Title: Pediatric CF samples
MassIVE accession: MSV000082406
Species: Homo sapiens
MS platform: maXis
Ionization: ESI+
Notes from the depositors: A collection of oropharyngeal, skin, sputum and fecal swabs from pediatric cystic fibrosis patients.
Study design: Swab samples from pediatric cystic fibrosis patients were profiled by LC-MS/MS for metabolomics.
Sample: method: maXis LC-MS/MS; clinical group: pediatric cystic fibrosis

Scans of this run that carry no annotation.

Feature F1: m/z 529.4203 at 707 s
m/z	intensidade
227.200	1.000
529.422	0.228
105.068	0.125
217.117	0.111
187.148	0.085
158.964	0.073
147.077	0.071
133.084	0.063
527.405	0.063
245.143	0.052
526.342	0.047
145.098	0.046
230.025	0.045

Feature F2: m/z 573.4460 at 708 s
m/z	intensidade
227.198	1.000
233.111	0.584
573.449	0.465
291.188	0.197
261.144	0.177
571.425	0.120
311.296	0.099
234.113	0.095
365.131	0.093
147.117	0.090
443.347	0.083
337.116	0.082
261.102	0.079
292.201	0.064

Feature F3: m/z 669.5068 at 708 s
m/z	intensidade
385.233	1.000
669.506	0.667
387.248	0.297
365.138	0.204
386.239	0.200
383.224	0.153
666.575	0.148
667.542	0.146
325.200	0.130
648.438	0.113
667.489	0.107
389.226	0.095
665.559	0.091
359.216	0.089

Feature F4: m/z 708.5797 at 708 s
m/z	intensidade
365.135	1.000
708.581	0.739
366.135	0.223
427.205	0.071
311.292	0.064
209.156	0.064
435.348	0.062
310.290	0.061
705.508	0.061
399.222	0.056
207.133	0.053
151.111	0.051
369.234	0.049
195.116	0.049

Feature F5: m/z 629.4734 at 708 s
m/z	intensidade
283.260	1.000
317.172	0.355
319.184	0.133
629.482	0.109
284.262	0.097
626.499	0.075
471.378	0.070
318.171	0.067
627.504	0.055
627.454	0.047
315.154	0.045
346.209	0.044
343.229	0.039
320.203	0.036

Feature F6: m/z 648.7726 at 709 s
m/z	intensidade
337.102	1.000
447.294	0.253
648.778	0.253
505.330	0.185
338.104	0.147
389.248	0.135
563.373	0.120
621.416	0.120
117.089	0.106
564.377	0.078
438.286	0.077
622.414	0.075
233.171	0.065
506.339	0.061

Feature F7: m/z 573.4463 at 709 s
m/z	intensidade
227.200	1.000
573.448	0.565
233.110	0.381
291.194	0.378
261.137	0.146
234.118	0.141
263.161	0.109
337.097	0.092
292.197	0.085
287.281	0.075
571.426	0.071
288.156	0.064
119.086	0.054
284.273	0.053

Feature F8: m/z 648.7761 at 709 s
m/z	intensidade
337.102	1.000
648.770	0.312
447.288	0.240
338.108	0.164
505.338	0.138
389.253	0.131
331.208	0.124
117.092	0.097
563.367	0.096
438.289	0.095
157.121	0.094
621.418	0.091
525.347	0.086
564.379	0.082

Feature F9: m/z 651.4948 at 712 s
m/z	intensidade
337.104	1.000
648.440	0.332
338.106	0.221
648.109	0.149
367.224	0.118
648.778	0.111
368.227	0.071
649.108	0.070
121.103	0.031
100.117	0.023
649.161	0.022
649.440	0.022
339.125	0.021
309.169	0.021

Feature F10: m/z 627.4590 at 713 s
m/z	intensidade
471.379	1.000
625.501	0.686
319.186	0.330
472.387	0.312
317.172	0.273
329.212	0.237
513.394	0.208
261.183	0.183
514.387	0.169
285.186	0.161
627.464	0.135
109.098	0.114
343.218	0.112
315.165	0.098

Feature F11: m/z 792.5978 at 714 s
m/z	intensidade
792.599	1.000
309.281	0.109
790.562	0.108
789.704	0.061
211.132	0.056
513.351	0.056
319.214	0.054
233.174	0.051
109.111	0.048
184.073	0.045
349.267	0.045
85.066	0.042
463.833	0.042
150.133	0.041

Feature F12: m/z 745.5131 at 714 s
m/z	intensidade
745.511	1.000
117.091	0.644
233.174	0.606
679.453	0.568
175.131	0.541
186.125	0.523
467.307	0.491
505.329	0.462
743.548	0.442
563.375	0.441
409.268	0.416
447.291	0.413
309.281	0.412
157.120	0.393

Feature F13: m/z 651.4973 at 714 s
m/z	intensidade
337.103	1.000
648.439	0.362
648.774	0.312
338.105	0.247
648.103	0.207
649.111	0.129
367.224	0.091
649.447	0.062
649.778	0.048
649.535	0.038
651.503	0.038
369.237	0.037
339.112	0.037
371.254	0.025

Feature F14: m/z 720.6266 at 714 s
m/z	intensidade
283.263	1.000
284.267	0.201
717.559	0.191
151.110	0.161
267.149	0.157
175.130	0.149
307.261	0.142
717.520	0.135
325.278	0.127
215.146	0.126
157.120	0.117
718.601	0.113
208.054	0.112
99.044	0.108

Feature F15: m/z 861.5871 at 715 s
m/z	intensidade
792.598	1.000
793.610	0.439
189.162	0.189
794.599	0.163
115.076	0.147
859.628	0.124
279.232	0.122
109.099	0.114
679.453	0.109
663.606	0.105
438.285	0.104
369.273	0.102
797.536	0.101
563.361	0.100

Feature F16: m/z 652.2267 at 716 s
m/z	intensidade
337.105	1.000
338.108	0.206
371.255	0.134
648.766	0.132
367.232	0.084
649.103	0.061
648.434	0.053
649.442	0.037
368.230	0.035
648.490	0.028
125.100	0.022
135.081	0.021
339.113	0.021

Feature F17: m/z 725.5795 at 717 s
m/z	intensidade
725.579	1.000
723.569	0.422
283.265	0.231
284.274	0.226
395.363	0.195
100.055	0.158
661.533	0.150
385.239	0.135
601.365	0.135
657.491	0.128
165.104	0.126
362.245	0.121
723.505	0.121
245.198	0.110

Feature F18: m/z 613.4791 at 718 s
m/z	intensidade
309.278	1.000
301.176	0.367
329.211	0.156
310.283	0.155
613.484	0.142
611.464	0.055
327.231	0.053
337.098	0.043
327.200	0.040
317.176	0.037
331.212	0.034
331.179	0.032
302.174	0.030
311.287	0.030

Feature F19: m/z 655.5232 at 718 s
m/z	intensidade
309.279	1.000
371.254	0.325
338.107	0.304
373.236	0.182
655.528	0.158
310.283	0.117
337.102	0.108
653.509	0.102
285.180	0.070
339.110	0.070
345.204	0.053
371.217	0.049
133.104	0.048
372.260	0.048

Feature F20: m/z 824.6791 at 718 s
m/z	intensidade
255.234	1.000
803.562	0.207
822.600	0.159
822.651	0.158
149.129	0.142
822.245	0.130
337.112	0.125
496.317	0.116
690.552	0.101
408.263	0.099
821.717	0.095
313.208	0.095
371.250	0.092
505.344	0.092

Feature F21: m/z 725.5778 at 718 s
m/z	intensidade
725.588	1.000
723.576	0.438
227.212	0.226
359.219	0.198
295.157	0.158
283.258	0.135
722.594	0.124
213.170	0.115
417.226	0.115
277.917	0.105
721.617	0.103
397.394	0.097
661.537	0.095
267.158	0.092

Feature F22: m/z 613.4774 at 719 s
m/z	intensidade
301.176	1.000
309.279	0.952
613.482	0.297
310.280	0.286
329.205	0.185
302.180	0.110
317.174	0.083
311.283	0.082
167.104	0.060
303.157	0.051
275.162	0.050
327.198	0.048
325.219	0.047
135.078	0.044

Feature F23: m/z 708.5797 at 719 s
m/z	intensidade
365.138	1.000
708.584	0.468
366.135	0.237
312.297	0.089
310.286	0.089
311.294	0.069
705.489	0.058
555.446	0.057
124.054	0.053
249.181	0.051
706.545	0.051
637.487	0.049
338.107	0.049
705.558	0.048

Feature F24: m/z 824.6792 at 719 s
m/z	intensidade
255.230	1.000
822.223	0.386
821.669	0.348
824.686	0.301
822.566	0.238
226.950	0.214
256.237	0.195
821.592	0.181
283.261	0.143
133.084	0.139
489.397	0.129
252.158	0.123
298.275	0.121
226.110	0.114

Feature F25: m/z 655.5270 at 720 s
m/z	intensidade
309.278	1.000
373.233	0.222
337.104	0.215
653.513	0.161
338.105	0.141
371.252	0.130
655.520	0.107
310.278	0.090
339.110	0.083
475.285	0.060
345.209	0.055
317.163	0.050
263.197	0.047
195.128	0.045

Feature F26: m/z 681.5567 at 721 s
m/z	intensidade
365.134	1.000
337.105	0.435
366.136	0.229
681.560	0.206
679.531	0.175
395.254	0.115
367.147	0.067
283.260	0.060
397.268	0.055
338.107	0.046
207.135	0.035
396.256	0.034
664.616	0.033
339.112	0.032

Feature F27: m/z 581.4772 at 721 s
m/z	intensidade
581.477	1.000
262.249	0.214
119.084	0.183
579.493	0.147
280.261	0.127
263.254	0.115
145.085	0.092
578.538	0.091
97.066	0.086
301.273	0.086
515.447	0.085
191.090	0.084
111.076	0.083
337.110	0.081

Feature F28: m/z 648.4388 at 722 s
m/z	intensidade
337.104	1.000
648.442	0.220
338.107	0.129
447.293	0.104
563.374	0.095
505.333	0.091
233.173	0.082
175.133	0.081
117.091	0.071
409.266	0.062
389.254	0.058
438.286	0.052
291.212	0.051
467.309	0.045

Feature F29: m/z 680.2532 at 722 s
m/z	intensidade
365.134	1.000
337.102	0.336
366.138	0.239
283.264	0.174
338.104	0.069
395.259	0.062
677.530	0.036
284.267	0.035
339.103	0.034
367.151	0.032
678.531	0.031
396.258	0.030
245.153	0.027
409.326	0.025

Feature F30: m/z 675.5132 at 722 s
m/z	intensidade
365.138	1.000
283.261	0.694
337.103	0.494
675.513	0.288
673.501	0.198
395.256	0.138
325.271	0.089
673.547	0.089
307.263	0.083
345.239	0.078
361.237	0.077
395.291	0.077
284.269	0.072
147.119	0.068

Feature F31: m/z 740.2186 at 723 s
m/z	intensidade
233.174	1.000
175.133	0.852
447.291	0.669
679.459	0.551
157.123	0.494
563.380	0.469
291.214	0.468
737.497	0.441
117.092	0.436
244.166	0.435
738.575	0.337
621.417	0.334
505.332	0.314
389.252	0.297

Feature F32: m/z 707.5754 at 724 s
m/z	intensidade
365.136	1.000
707.574	0.568
366.138	0.218
309.278	0.139
124.089	0.063
704.513	0.055
311.296	0.051
555.427	0.051
145.099	0.048
395.258	0.045
704.560	0.043
453.303	0.042
149.130	0.039
125.003	0.038

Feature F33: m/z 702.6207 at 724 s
m/z	intensidade
309.276	1.000
311.289	0.302
699.545	0.281
310.280	0.188
365.134	0.154
312.291	0.094
401.225	0.094
700.556	0.075
391.258	0.073
264.133	0.061
402.235	0.061
419.235	0.058
309.245	0.057
165.124	0.053

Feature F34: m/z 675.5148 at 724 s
m/z	intensidade
365.132	1.000
337.102	0.479
675.510	0.355
283.263	0.333
673.510	0.215
284.270	0.153
325.266	0.093
147.119	0.088
672.537	0.072
187.153	0.065
199.131	0.060
123.042	0.058
307.257	0.056
309.214	0.053

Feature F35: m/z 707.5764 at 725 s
m/z	intensidade
365.133	1.000
707.579	0.352
366.136	0.241
311.293	0.098
95.085	0.058
312.297	0.050
704.524	0.048
309.275	0.046
603.535	0.040
125.095	0.039
399.220	0.039
555.447	0.038
554.366	0.037
226.952	0.037

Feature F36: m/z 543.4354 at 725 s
m/z	intensidade
259.165	1.000
283.262	0.167
543.443	0.134
201.089	0.120
145.102	0.102
135.001	0.095
95.088	0.081
215.105	0.068
121.099	0.066
284.266	0.062
280.994	0.059
105.002	0.058
227.196	0.054
211.141	0.051

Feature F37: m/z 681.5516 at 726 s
m/z	intensidade
365.134	1.000
337.103	0.521
681.555	0.308
397.271	0.258
366.139	0.204
338.108	0.122
679.541	0.077
243.097	0.049
398.269	0.049
395.257	0.048
135.117	0.044
151.109	0.040
367.142	0.040
396.258	0.036

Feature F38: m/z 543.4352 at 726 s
m/z	intensidade
259.166	1.000
283.262	0.171
543.436	0.157
260.168	0.122
201.076	0.086
241.212	0.079
133.099	0.078
145.091	0.077
159.118	0.075
177.090	0.066
259.261	0.065
207.111	0.064
175.145	0.058
330.166	0.057

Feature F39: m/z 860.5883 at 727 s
m/z	intensidade
792.593	1.000
793.597	0.564
794.614	0.147
233.176	0.098
857.652	0.095
365.137	0.089
97.063	0.088
737.509	0.084
554.392	0.078
305.887	0.078
857.593	0.077
390.251	0.076
193.053	0.074
858.660	0.072

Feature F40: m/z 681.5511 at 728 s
m/z	intensidade
365.134	1.000
337.103	0.364
397.267	0.289
366.136	0.274
681.556	0.254
679.538	0.088
338.106	0.074
398.271	0.068
367.139	0.053
395.252	0.046
385.234	0.036
399.215	0.036
395.276	0.033
283.263	0.028

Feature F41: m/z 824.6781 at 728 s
m/z	intensidade
255.230	1.000
824.683	0.311
256.235	0.233
822.640	0.109
183.213	0.109
145.101	0.097
822.900	0.092
821.657	0.073
554.857	0.071
151.109	0.070
231.208	0.070
505.334	0.070
822.561	0.069
133.083	0.062

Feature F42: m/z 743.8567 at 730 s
m/z	intensidade
741.581	1.000
175.132	0.621
117.090	0.579
233.175	0.506
737.497	0.457
505.331	0.425
563.370	0.410
679.461	0.332
273.184	0.330
447.291	0.315
738.505	0.290
438.286	0.284
302.210	0.264
157.121	0.254

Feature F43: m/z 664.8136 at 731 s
m/z	intensidade
621.420	1.000
157.118	0.896
511.417	0.875
186.127	0.758
505.331	0.727
175.131	0.708
291.218	0.697
563.377	0.665
233.173	0.642
662.543	0.616
117.089	0.611
447.292	0.601
312.293	0.589
311.288	0.525

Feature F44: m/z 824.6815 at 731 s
m/z	intensidade
255.231	1.000
824.673	0.270
256.236	0.230
283.261	0.202
779.576	0.141
133.099	0.103
821.653	0.100
177.111	0.089
821.528	0.085
453.298	0.080
822.263	0.079
297.267	0.077
233.183	0.070
349.231	0.068

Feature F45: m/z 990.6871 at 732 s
m/z	intensidade
987.702	1.000
988.696	0.579
990.696	0.579
987.221	0.484
117.090	0.481
989.175	0.459
988.231	0.434
157.124	0.304
360.243	0.239
244.168	0.223
233.172	0.218
273.187	0.216
159.137	0.196
561.350	0.188

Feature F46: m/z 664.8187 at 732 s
m/z	intensidade
117.091	1.000
175.133	0.874
233.175	0.639
505.329	0.448
389.247	0.421
447.289	0.416
621.417	0.400
186.122	0.311
622.418	0.310
197.113	0.278
365.128	0.244
157.124	0.240
448.300	0.225
351.225	0.219

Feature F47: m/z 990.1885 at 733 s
m/z	intensidade
990.185	1.000
987.207	0.792
987.708	0.502
988.213	0.457
389.273	0.282
563.378	0.201
273.185	0.179
175.130	0.166
679.465	0.160
157.121	0.154
251.187	0.151
206.139	0.149
186.123	0.147
115.072	0.144

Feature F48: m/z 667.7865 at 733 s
m/z	intensidade
665.561	1.000
664.557	0.732
667.789	0.682
389.249	0.456
117.091	0.428
505.332	0.359
365.133	0.292
621.415	0.288
233.176	0.260
511.414	0.252
447.290	0.242
496.326	0.221
175.131	0.219
157.118	0.211

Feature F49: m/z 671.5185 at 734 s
m/z	intensidade
387.249	1.000
671.521	0.562
535.429	0.384
668.457	0.342
668.127	0.308
388.254	0.268
389.227	0.235
667.780	0.178
669.516	0.152
648.430	0.150
385.238	0.135
281.135	0.135
345.202	0.131
333.171	0.116

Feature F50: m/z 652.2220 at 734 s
m/z	intensidade
337.102	1.000
338.106	0.191
369.238	0.143
339.112	0.053
370.242	0.029
151.112	0.026
107.086	0.025
649.487	0.025
311.195	0.024
649.563	0.023

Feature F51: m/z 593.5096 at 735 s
m/z	intensidade
593.509	1.000
283.259	0.117
284.267	0.045
591.494	0.045
285.269	0.033
147.118	0.017
227.197	0.015
255.229	0.011
249.147	0.010
245.189	0.010
311.196	0.009
337.096	0.009
577.606	0.008
438.794	0.008

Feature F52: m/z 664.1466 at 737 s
m/z	intensidade
233.173	1.000
505.330	0.834
621.414	0.688
186.122	0.675
447.293	0.668
175.133	0.658
117.092	0.602
563.377	0.601
389.252	0.449
291.219	0.431
311.289	0.407
331.212	0.350
157.121	0.348
115.075	0.335

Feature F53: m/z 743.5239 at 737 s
m/z	intensidade
741.584	1.000
175.132	0.380
679.456	0.372
157.121	0.363
233.176	0.346
117.092	0.290
447.288	0.262
505.335	0.260
409.261	0.248
438.293	0.220
737.510	0.200
622.416	0.193
621.417	0.177
273.190	0.173

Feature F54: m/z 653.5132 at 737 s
m/z	intensidade
337.101	1.000
369.236	0.161
338.105	0.131
339.109	0.071
651.512	0.046
651.559	0.045
370.251	0.039
327.188	0.037
305.249	0.026
345.234	0.025
311.198	0.024
371.229	0.022
341.215	0.022
123.082	0.022

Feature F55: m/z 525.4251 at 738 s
m/z	intensidade
227.139	1.000
523.589	0.117
109.106	0.088
522.606	0.082
523.376	0.075
121.100	0.070
91.053	0.068
279.069	0.065
133.104	0.063
174.126	0.063
309.252	0.059
522.490	0.050
468.345	0.049

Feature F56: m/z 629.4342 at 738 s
m/z	intensidade
561.443	1.000
283.261	0.692
345.238	0.395
319.187	0.343
345.201	0.141
562.444	0.141
627.439	0.123
627.485	0.117
473.387	0.114
320.191	0.106
317.167	0.092
284.265	0.088
355.293	0.087
339.291	0.084

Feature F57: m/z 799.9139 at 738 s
m/z	intensidade
233.172	1.000
117.092	0.861
175.132	0.730
157.121	0.703
679.456	0.471
447.287	0.459
797.588	0.440
438.283	0.369
795.555	0.367
186.122	0.340
467.311	0.338
737.504	0.302
505.331	0.300
407.299	0.252

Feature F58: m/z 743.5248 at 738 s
m/z	intensidade
741.583	1.000
117.090	0.446
679.460	0.253
563.384	0.222
739.603	0.195
186.124	0.189
233.168	0.189
740.596	0.189
409.266	0.188
738.490	0.166
621.409	0.164
737.499	0.160
389.254	0.150
438.285	0.150

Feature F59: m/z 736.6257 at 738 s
m/z	intensidade
255.230	1.000
256.233	0.235
284.266	0.089
283.261	0.088
736.635	0.073
291.210	0.070
297.274	0.067
733.587	0.061
679.452	0.048
121.102	0.047
733.527	0.041
175.131	0.041
313.209	0.040
353.264	0.037

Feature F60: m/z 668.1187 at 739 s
m/z	intensidade
668.127	1.000
665.557	0.905
505.330	0.618
447.291	0.615
664.557	0.598
438.284	0.500
175.132	0.471
117.090	0.426
621.414	0.408
389.247	0.408
409.271	0.407
563.371	0.354
666.546	0.319
506.331	0.297

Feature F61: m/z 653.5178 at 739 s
m/z	intensidade
337.103	1.000
338.107	0.208
369.235	0.113
345.235	0.047
343.217	0.034
343.191	0.031
145.102	0.024
175.143	0.022

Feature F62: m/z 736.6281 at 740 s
m/z	intensidade
255.230	1.000
256.234	0.203
453.297	0.124
117.092	0.108
736.630	0.076
283.261	0.071
734.589	0.054
291.217	0.054
389.263	0.053
133.088	0.053
297.280	0.050
733.552	0.046
455.322	0.045
201.165	0.043

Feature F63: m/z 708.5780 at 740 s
m/z	intensidade
365.135	1.000
366.134	0.177
361.236	0.130
708.580	0.097
639.486	0.065
209.118	0.058
706.526	0.051
297.167	0.049
121.105	0.044
283.256	0.035
362.238	0.033
244.160	0.032
279.162	0.030
267.158	0.029

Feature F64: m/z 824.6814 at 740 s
m/z	intensidade
255.231	1.000
256.233	0.304
824.685	0.279
821.654	0.163
779.569	0.133
93.071	0.132
283.260	0.105
253.218	0.095
195.146	0.093
641.440	0.092
380.255	0.089
467.316	0.089
821.616	0.086
497.328	0.082

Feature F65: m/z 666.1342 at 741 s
m/z	intensidade
663.553	1.000
664.556	0.593
447.292	0.549
175.132	0.539
233.174	0.463
186.124	0.429
505.331	0.379
389.249	0.376
563.374	0.344
621.415	0.330
117.090	0.323
409.267	0.244
291.216	0.229
467.304	0.221

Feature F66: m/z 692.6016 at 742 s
m/z	intensidade
255.230	1.000
256.234	0.191
283.261	0.144
383.221	0.140
297.276	0.113
668.120	0.085
667.784	0.083
199.148	0.078
689.543	0.077
137.097	0.072
177.109	0.064
377.229	0.060
295.148	0.059
267.155	0.052

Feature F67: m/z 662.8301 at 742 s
m/z	intensidade
447.295	1.000
233.174	0.990
175.132	0.891
117.090	0.856
505.336	0.815
389.248	0.606
291.214	0.574
621.416	0.532
563.370	0.462
186.121	0.349
157.122	0.339
309.276	0.312
244.166	0.296
313.194	0.277

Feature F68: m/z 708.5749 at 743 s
m/z	intensidade
365.133	1.000
366.137	0.162
209.117	0.100
639.490	0.091
361.236	0.071
362.238	0.068
195.102	0.053
708.574	0.049
279.158	0.045
379.247	0.041
159.116	0.039
297.173	0.037
161.097	0.037
261.153	0.033

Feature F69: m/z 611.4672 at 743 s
m/z	intensidade
309.278	1.000
609.506	0.225
310.281	0.144
551.442	0.123
329.210	0.091
239.137	0.086
552.442	0.073
303.191	0.063
337.099	0.048
227.040	0.047
282.274	0.047
217.162	0.045
325.213	0.044
609.336	0.044

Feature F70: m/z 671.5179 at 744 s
m/z	intensidade
387.250	1.000
671.519	0.589
388.254	0.347
667.785	0.315
668.119	0.308
668.455	0.197
668.795	0.083
669.529	0.060
555.439	0.058
669.119	0.048
669.445	0.048
389.231	0.047
173.122	0.039
668.556	0.035

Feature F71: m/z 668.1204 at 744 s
m/z	intensidade
668.119	1.000
389.247	0.566
233.173	0.541
505.326	0.531
447.290	0.490
409.265	0.463
621.417	0.460
438.286	0.454
563.370	0.411
665.556	0.398
467.306	0.393
117.091	0.344
175.134	0.330
467.803	0.288

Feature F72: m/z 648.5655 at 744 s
m/z	intensidade
337.102	1.000
255.230	0.356
338.106	0.186
256.237	0.081
207.137	0.038
297.276	0.027
159.099	0.023
563.489	0.023
307.203	0.022
107.048	0.022
438.316	0.022
333.211	0.021

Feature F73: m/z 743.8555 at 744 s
m/z	intensidade
741.581	1.000
233.174	0.215
175.130	0.200
740.581	0.179
563.373	0.126
115.074	0.117
493.853	0.115
186.125	0.110
291.215	0.104
737.480	0.099
226.946	0.099
438.281	0.098
740.627	0.098
117.089	0.095

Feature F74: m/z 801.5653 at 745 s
m/z	intensidade
117.090	1.000
233.172	0.744
175.132	0.552
799.615	0.437
447.292	0.427
291.213	0.360
621.417	0.324
563.375	0.315
157.121	0.304
801.577	0.276
795.546	0.272
505.334	0.263
679.454	0.262
798.650	0.246

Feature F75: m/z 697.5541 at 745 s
m/z	intensidade
697.557	1.000
695.571	0.224
695.516	0.117
387.257	0.105
255.231	0.089
383.212	0.072
627.445	0.068
385.239	0.066
413.292	0.062
388.258	0.055
307.260	0.042
413.218	0.041
263.242	0.038
413.267	0.037

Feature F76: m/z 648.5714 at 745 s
m/z	intensidade
337.103	1.000
255.230	0.197
338.106	0.117
256.233	0.051
299.251	0.031
307.183	0.030
139.109	0.028
149.131	0.025
646.524	0.024
389.251	0.023
123.081	0.022
133.084	0.022
284.258	0.020
333.196	0.020

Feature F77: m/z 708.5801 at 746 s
m/z	intensidade
365.133	1.000
366.135	0.269
708.575	0.083
165.092	0.054
361.232	0.054
243.100	0.047
667.465	0.041
235.133	0.040
343.220	0.040
151.110	0.036
395.288	0.034
272.271	0.034
399.207	0.033
706.611	0.031

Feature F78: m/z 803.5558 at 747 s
m/z	intensidade
803.561	1.000
175.132	0.846
233.177	0.741
737.494	0.644
409.263	0.595
563.374	0.552
505.339	0.530
800.615	0.482
801.594	0.480
447.294	0.473
621.417	0.465
679.454	0.429
795.542	0.420
157.122	0.401

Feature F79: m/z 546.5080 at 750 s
m/z	intensidade
283.260	1.000
284.267	0.528
337.105	0.195
285.266	0.134
99.049	0.132
227.201	0.129
112.082	0.102
341.115	0.094
252.269	0.093
237.215	0.077
127.151	0.076
283.211	0.070
203.066	0.063
338.103	0.063

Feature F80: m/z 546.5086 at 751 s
m/z	intensidade
283.263	1.000
284.265	0.214
337.104	0.144
119.104	0.058
133.096	0.058
145.105	0.056
227.203	0.054
292.238	0.048
89.058	0.047
543.434	0.047
287.282	0.041
263.124	0.040
175.114	0.039
255.229	0.039

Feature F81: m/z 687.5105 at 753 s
m/z	intensidade
685.433	1.000
687.510	0.534
403.241	0.304
297.284	0.292
685.540	0.202
121.103	0.185
283.266	0.175
684.561	0.157
233.179	0.127
339.318	0.119
666.631	0.113
282.288	0.108
391.243	0.108
81.084	0.102

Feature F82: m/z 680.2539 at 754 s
m/z	intensidade
365.135	1.000
337.103	0.341
366.140	0.168
338.106	0.071
551.326	0.067
552.329	0.061
607.392	0.060
495.264	0.040
663.451	0.036
367.141	0.031
243.096	0.028
608.392	0.025
395.253	0.025
678.453	0.021

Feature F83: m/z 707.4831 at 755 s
m/z	intensidade
365.134	1.000
639.497	0.852
640.498	0.399
366.139	0.279
705.561	0.170
607.393	0.094
641.498	0.078
379.249	0.071
215.140	0.064
551.326	0.060
608.389	0.056
361.237	0.055
259.158	0.053
663.447	0.051

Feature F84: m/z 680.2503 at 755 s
m/z	intensidade
365.133	1.000
337.103	0.519
366.137	0.362
551.326	0.186
338.106	0.185
607.389	0.170
495.261	0.103
552.326	0.103
395.255	0.071
663.448	0.057
283.260	0.041
496.265	0.032
117.088	0.031
608.384	0.030

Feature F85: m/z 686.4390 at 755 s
m/z	intensidade
686.437	1.000
282.276	0.134
445.272	0.110
403.241	0.091
373.234	0.089
683.537	0.067
389.251	0.061
471.377	0.057
472.381	0.052
563.367	0.050
419.333	0.049
123.109	0.049
241.214	0.048
545.361	0.048

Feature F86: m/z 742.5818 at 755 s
m/z	intensidade
742.573	1.000
739.580	0.620
307.262	0.314
679.459	0.256
740.600	0.244
175.132	0.232
740.555	0.227
255.221	0.219
467.791	0.200
226.954	0.189
331.726	0.178
261.145	0.175
545.401	0.166
256.231	0.165

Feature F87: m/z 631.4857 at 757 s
m/z	intensidade
283.259	1.000
319.187	0.499
337.276	0.423
345.240	0.304
631.495	0.250
629.504	0.229
347.216	0.153
284.265	0.109
629.468	0.105
195.121	0.102
629.428	0.089
107.085	0.082
108.089	0.073
291.204	0.070

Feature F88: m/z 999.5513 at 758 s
m/z	intensidade
337.103	1.000
338.108	0.210
685.437	0.128
686.437	0.050

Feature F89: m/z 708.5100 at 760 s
m/z	intensidade
365.134	1.000
607.393	0.601
551.328	0.440
495.263	0.397
663.451	0.330
639.493	0.298
552.331	0.242
608.391	0.191
664.455	0.170
366.135	0.158
705.560	0.138
609.395	0.124
706.567	0.104
496.267	0.099

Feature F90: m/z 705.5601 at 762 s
m/z	intensidade
365.136	1.000
551.325	0.571
639.493	0.375
705.566	0.351
607.387	0.275
663.449	0.202
495.264	0.194
703.536	0.172
391.250	0.133
366.136	0.132
361.230	0.109
608.410	0.109
311.288	0.106
640.504	0.102

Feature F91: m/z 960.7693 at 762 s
m/z	intensidade
309.278	1.000
960.764	0.311
310.281	0.271
957.685	0.104
957.765	0.086
958.745	0.076
761.572	0.074
226.952	0.068
235.165	0.068
541.288	0.068
209.156	0.065
311.286	0.065
127.110	0.065
648.532	0.064
